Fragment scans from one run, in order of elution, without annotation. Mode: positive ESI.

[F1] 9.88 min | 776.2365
#M/Z;Abundance
184.0749;100
223.0643;26
225.0451;11
267.0019;9
281.0537;18
285.0116;18
297.0833;8
299.0641;38
341.0206;14
355.0723;83
356.0733;32
357.0703;22
359.0303;30
360.0298;11
361.0272;7
371.1030;27
372.1028;10
429.0921;16
430.0877;7
445.1207;8
631.5723;7
632.5763;7

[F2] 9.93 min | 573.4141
#M/Z;Abundance
287.1634;2
345.2054;10
346.2084;2
573.4145;100

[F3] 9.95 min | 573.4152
#M/Z;Abundance
264.2696;1
282.2799;1
287.1650;1
345.2046;11
346.2083;3
573.4140;100

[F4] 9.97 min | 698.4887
#M/Z;Abundance
115.1124;1
117.0917;1
173.1539;2
184.0755;1
231.1982;1
284.2976;1
522.5255;2
523.5283;1
540.5359;1
698.4889;100

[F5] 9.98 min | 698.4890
#M/Z;Abundance
115.1134;1
117.0913;1
123.1198;1
173.1543;4
184.0765;1
231.1957;1
256.2646;1
266.2863;3
284.2973;4
285.3002;1
302.3086;1
355.0656;1
504.5145;1
522.5277;11
523.5316;4
540.5364;4
541.5437;1
698.4894;100

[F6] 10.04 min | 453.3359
#M/Z;Abundance
138.1287;4
166.1262;5
184.8898;5
187.0376;100
188.0413;16
197.0744;4
205.0529;11
270.3150;4
409.3258;5
451.3782;43
453.3387;13

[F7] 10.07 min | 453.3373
#M/Z;Abundance
166.1243;4
184.8871;6
187.0373;100
188.0416;13
237.1065;4
270.3134;8
451.2531;7
453.3386;12

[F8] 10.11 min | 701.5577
#M/Z;Abundance
184.0744;1
563.5082;1
701.5570;100

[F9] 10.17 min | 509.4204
#M/Z;Abundance
184.8910;1
224.2399;1
228.2306;1
236.2396;7
237.1082;1
237.2411;2
244.8441;1
250.2562;1
252.2667;1
253.2755;1
254.2491;1
264.2693;13
265.2728;2
282.2805;2
283.2666;1
293.1705;1
467.3754;5
468.3778;3
469.3763;1
507.3389;1
507.3940;1
509.4194;100

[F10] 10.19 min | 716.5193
#M/Z;Abundance
95.0851;4
115.1123;9
173.1559;12
181.0880;4
184.0746;100
185.0780;7
237.0753;4
282.2796;9
337.2748;7
339.2898;5
341.0095;4
355.0724;4
356.0734;4
387.2763;4
575.5045;7
577.5178;15
655.4963;4
669.3997;4
713.5208;7
713.6202;5
714.5388;4
716.5235;5

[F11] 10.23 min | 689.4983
#M/Z;Abundance
461.2883;4
462.2961;1
550.5242;1
687.5117;1
689.4988;100

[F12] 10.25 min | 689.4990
#M/Z;Abundance
184.0750;1
403.2486;1
461.2892;5
462.2943;1
550.5215;1
686.4808;1
687.5112;1
689.4986;100

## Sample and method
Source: Homo sapiens
Instrument: maXis
Extract: methanol
Material: saliva
Time: time point 7
Project: SEED - Saliva Metabolomics
Accession: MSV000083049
